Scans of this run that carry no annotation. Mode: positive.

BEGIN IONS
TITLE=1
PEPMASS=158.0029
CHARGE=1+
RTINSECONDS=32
78.9977 21
97.0081 58
106.9924 88
125.0028 100
130.0080 1
130.0171 1
158.0029 3
END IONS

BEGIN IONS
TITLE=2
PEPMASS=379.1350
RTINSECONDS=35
80.9485 52
82.9455 100
140.9037 11
142.0180 3
142.9005 11
142.9679 2
146.8195 2
164.9306 6
194.9462 5
198.8621 8
198.9740 13
200.8596 17
202.8566 8
258.8181 4
260.8145 8
261.0319 3
286.9904 8
356.0523 2
END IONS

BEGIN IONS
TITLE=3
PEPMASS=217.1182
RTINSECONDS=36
76.0764 71
80.9484 19
90.9775 4
111.0452 2
124.9378 27
134.8535 3
142.9489 5
171.1173 3
175.8797 3
175.9742 2
181.0165 3
193.8892 9
198.9743 100
199.0245 19
END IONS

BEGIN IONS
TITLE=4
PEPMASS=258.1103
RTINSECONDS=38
86.0970 7
104.1074 100
125.0000 10
184.0734 7
258.1104 19
END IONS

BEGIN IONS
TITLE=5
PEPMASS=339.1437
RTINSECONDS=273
145.1013 47
159.1167 38
161.0961 35
173.0961 59
187.1118 50
201.0912 45
215.1062 59
229.1218 55
233.1157 45
257.1171 66
261.1100 40
275.1285 88
293.1406 45
303.1236 64
303.1595 40
307.1288 58
321.1360 100
322.1306 50
END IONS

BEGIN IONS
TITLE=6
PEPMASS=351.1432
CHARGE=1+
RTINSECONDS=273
157.1014 48
171.1168 49
185.0964 40
199.1118 44
227.1069 55
241.1221 52
245.1153 51
259.1336 47
269.1175 49
273.1145 43
277.1177 55
287.1288 80
291.1280 39
305.1409 66
315.1237 63
319.1285 88
333.1371 100
334.1681 47
END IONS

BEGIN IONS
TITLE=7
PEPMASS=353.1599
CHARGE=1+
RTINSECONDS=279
145.1013 49
157.1011 48
173.0958 48
187.1119 56
201.0909 49
215.1065 67
229.1220 68
243.1013 57
243.1380 59
271.1333 68
289.1088 62
289.1447 84
307.1194 47
317.1393 85
321.1446 55
335.1138 67
335.1531 100
336.1477 58
END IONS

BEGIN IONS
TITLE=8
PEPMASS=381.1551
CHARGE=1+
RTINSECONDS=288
157.1011 50
173.0963 45
215.1064 45
229.1222 59
243.1010 47
243.1375 42
257.1178 67
271.1336 54
285.1130 51
299.1287 67
303.1245 47
317.1393 97
335.1501 48
345.1345 72
349.1394 62
363.1441 100
364.1384 44
381.1594 82
END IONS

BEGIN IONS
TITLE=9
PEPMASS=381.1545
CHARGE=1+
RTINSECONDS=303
173.0962 51
215.1070 44
229.1223 48
243.1014 44
243.1378 49
257.1168 59
271.1335 54
275.1291 41
299.1284 58
303.1244 53
317.1391 76
335.1509 47
345.1340 66
349.0959 74
349.1385 54
363.1435 100
364.1405 43
381.1588 91
END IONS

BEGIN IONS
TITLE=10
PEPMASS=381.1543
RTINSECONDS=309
138.0551 83
187.1119 42
215.1066 53
229.1214 52
243.1378 40
257.1157 54
271.1333 50
285.1128 40
299.1285 52
303.1250 52
317.1392 72
335.1506 45
345.1334 60
345.1708 39
349.1362 54
363.1445 100
364.1405 43
381.1579 89
END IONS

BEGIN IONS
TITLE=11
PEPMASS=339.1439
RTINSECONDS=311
145.1012 56
159.1167 50
173.0961 68
187.1120 60
201.0909 52
215.1065 76
229.1225 65
233.1167 67
243.1015 52
247.1322 61
257.1175 58
261.1126 65
275.1281 100
293.1379 67
303.1230 67
303.1590 48
321.1346 99
339.1407 81
END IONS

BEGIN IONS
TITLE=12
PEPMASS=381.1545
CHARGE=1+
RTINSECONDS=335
84.0814 100
98.0969 65
215.1068 67
229.1220 63
243.1012 50
257.1176 65
271.1334 58
285.1125 51
299.1281 51
299.1643 50
303.1237 51
317.1389 79
317.1756 50
335.1492 53
345.1335 62
363.1443 77
363.1812 49
381.1490 77
END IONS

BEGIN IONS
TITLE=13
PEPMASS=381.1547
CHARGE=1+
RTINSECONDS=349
145.1012 61
173.0962 61
215.1071 71
229.1222 72
243.1380 64
257.1173 86
271.1328 71
285.1126 60
289.1442 58
299.1280 68
299.1641 60
303.1231 75
317.1386 89
317.1747 64
345.1700 79
363.1440 92
363.1808 71
381.1503 100
END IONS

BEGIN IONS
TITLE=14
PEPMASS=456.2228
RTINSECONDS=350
104.1075 65
315.1231 65
329.1386 55
343.1178 54
343.1550 49
357.1703 63
361.1284 69
375.1431 56
375.1815 60
385.1652 49
389.1665 42
393.1500 52
403.1368 42
403.1758 97
407.1269 49
421.1478 100
421.1975 92
439.1507 57
END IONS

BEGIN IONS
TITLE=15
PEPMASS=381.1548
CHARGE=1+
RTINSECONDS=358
93.0705 61
119.0857 60
157.1012 62
215.1066 75
229.1222 91
243.1016 70
243.1379 75
257.1175 76
271.1332 64
299.1283 63
299.1646 68
303.1231 87
317.1385 85
317.1753 78
345.1704 77
363.1438 91
363.1812 90
381.1491 100
END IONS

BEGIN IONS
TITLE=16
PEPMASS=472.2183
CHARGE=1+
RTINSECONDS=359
257.1173 50
285.1126 50
313.1437 60
327.1232 52
331.1546 58
341.1386 53
345.1333 60
359.1489 90
373.1650 72
377.1176 52
377.1622 69
387.1449 57
391.1776 62
401.1561 55
405.1580 78
419.1692 97
423.1747 55
437.1869 100
END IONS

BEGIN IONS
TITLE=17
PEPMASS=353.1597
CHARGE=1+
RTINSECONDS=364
145.1012 49
159.1169 52
161.0961 52
173.0961 61
187.1119 56
201.0913 49
215.1072 59
229.1224 78
243.1380 50
247.1326 57
257.1171 64
271.1331 55
275.1280 74
289.1440 82
307.1545 59
317.1386 71
335.1480 100
353.1569 62
END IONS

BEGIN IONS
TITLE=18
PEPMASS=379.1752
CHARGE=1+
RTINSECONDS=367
81.0706 33
157.1010 31
199.1119 26
213.1276 29
227.1075 31
241.1220 41
255.1381 45
269.1523 31
273.1478 27
283.1330 31
287.1283 30
297.1486 36
301.1434 44
315.1592 50
333.1699 41
343.1539 49
361.1646 64
379.1790 100
END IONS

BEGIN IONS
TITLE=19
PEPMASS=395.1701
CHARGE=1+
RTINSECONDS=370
81.0705 50
84.0814 70
93.0704 44
101.0601 54
107.0859 41
118.0865 54
157.1010 40
159.1171 43
171.1167 39
250.0840 52
257.1168 40
271.1336 48
297.1845 80
299.1286 42
317.1391 48
331.1582 53
377.1565 60
395.1687 100
END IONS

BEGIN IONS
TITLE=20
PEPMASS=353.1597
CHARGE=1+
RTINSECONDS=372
157.1015 46
159.1169 53
173.0962 57
187.1116 58
201.0913 46
201.1272 48
215.1066 63
229.1223 67
243.1379 50
247.1329 56
257.1174 57
275.1278 84
289.1436 76
293.1384 49
307.1545 60
317.1385 66
335.1488 100
353.1571 65
END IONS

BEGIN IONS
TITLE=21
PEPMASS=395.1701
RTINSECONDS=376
81.0706 85
93.0704 72
105.0704 73
107.0860 71
119.0858 75
211.1122 67
215.1068 69
229.1222 90
257.1167 86
271.1336 95
289.1443 68
299.1284 82
313.1439 70
317.1392 82
331.1543 84
359.1491 77
377.1567 100
395.1728 91
END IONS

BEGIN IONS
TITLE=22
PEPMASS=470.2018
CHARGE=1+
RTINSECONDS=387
81.0340 49
81.0705 48
104.1075 76
107.0859 47
184.0735 85
329.1385 66
357.1329 48
357.1706 50
371.1871 47
375.1422 60
389.2008 57
403.1331 66
407.1670 51
417.1523 49
417.1985 59
421.1438 53
435.1539 100
435.2063 56
END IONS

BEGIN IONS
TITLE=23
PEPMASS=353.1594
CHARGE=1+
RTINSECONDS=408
81.0705 52
84.0814 100
100.0761 56
107.0858 42
119.0858 40
173.0961 48
187.1116 47
215.1070 59
217.1548 40
229.1219 56
247.1327 43
275.1282 64
289.1439 49
307.1544 41
315.2197 51
317.2144 55
335.1487 55
353.1545 45
END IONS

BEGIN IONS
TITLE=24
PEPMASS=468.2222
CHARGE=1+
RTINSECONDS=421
81.0703 41
95.0861 40
104.1074 43
107.0860 46
184.0733 45
313.1436 40
327.1593 48
355.1538 58
373.1642 50
387.1791 73
391.1773 37
401.1599 44
405.1925 41
415.1660 53
415.2142 37
419.1724 57
433.1828 100
451.1992 58
END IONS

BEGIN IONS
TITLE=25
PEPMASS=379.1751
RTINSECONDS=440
81.0705 68
93.0705 40
107.0860 42
140.1070 100
157.1013 33
171.1166 34
199.1116 33
241.1227 42
255.1377 43
287.1283 34
301.1436 53
315.1594 46
319.1545 37
333.1693 36
347.1497 37
361.1638 50
361.2015 35
379.1740 70
END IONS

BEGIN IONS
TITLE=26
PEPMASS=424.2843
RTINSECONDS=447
269.1188 6
283.1694 5
311.1646 6
329.1382 9
329.1754 7
343.1536 7
343.1907 10
357.1331 7
361.1624 8
361.2039 6
371.1454 5
371.1869 8
375.1414 9
389.1580 14
389.1971 14
407.1631 12
407.2091 7
424.2850 100
END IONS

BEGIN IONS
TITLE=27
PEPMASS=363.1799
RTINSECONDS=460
81.0704 38
93.0704 38
95.0862 38
105.0704 36
145.1011 40
157.1010 43
173.0963 39
225.1280 44
243.1381 37
257.1540 41
285.1488 51
299.1642 49
317.1749 51
327.1588 37
344.2404 71
344.7422 84
345.1698 80
363.1797 100
END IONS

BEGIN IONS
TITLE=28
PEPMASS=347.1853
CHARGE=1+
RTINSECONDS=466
81.0705 33
84.0814 61
93.0704 53
95.0859 33
98.0968 37
107.0858 55
135.0806 41
145.1012 29
157.1018 29
171.1167 34
185.1327 31
269.1542 33
283.1697 45
287.1646 29
301.1805 42
311.1645 28
329.1753 59
347.1858 100
END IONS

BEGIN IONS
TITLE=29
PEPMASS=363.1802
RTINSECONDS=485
81.0705 74
84.0815 53
93.0705 42
95.0861 43
107.0858 40
109.0651 40
145.1014 41
157.1012 41
197.1327 38
243.1386 45
257.1542 49
285.1491 68
299.1645 43
303.1602 46
313.1436 39
327.1596 47
345.1702 62
363.1800 100
END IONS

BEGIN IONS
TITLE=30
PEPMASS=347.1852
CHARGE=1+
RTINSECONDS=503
81.0705 31
93.0704 35
95.0861 27
107.0860 33
119.0858 26
135.1171 23
145.1014 26
153.1275 41
157.1014 23
173.0961 25
227.1072 24
269.1537 31
283.1692 34
287.1648 38
301.1799 35
311.1645 24
329.1748 49
347.1852 100
END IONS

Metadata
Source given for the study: environmental samples
Instrument: Q Exactive
Preparation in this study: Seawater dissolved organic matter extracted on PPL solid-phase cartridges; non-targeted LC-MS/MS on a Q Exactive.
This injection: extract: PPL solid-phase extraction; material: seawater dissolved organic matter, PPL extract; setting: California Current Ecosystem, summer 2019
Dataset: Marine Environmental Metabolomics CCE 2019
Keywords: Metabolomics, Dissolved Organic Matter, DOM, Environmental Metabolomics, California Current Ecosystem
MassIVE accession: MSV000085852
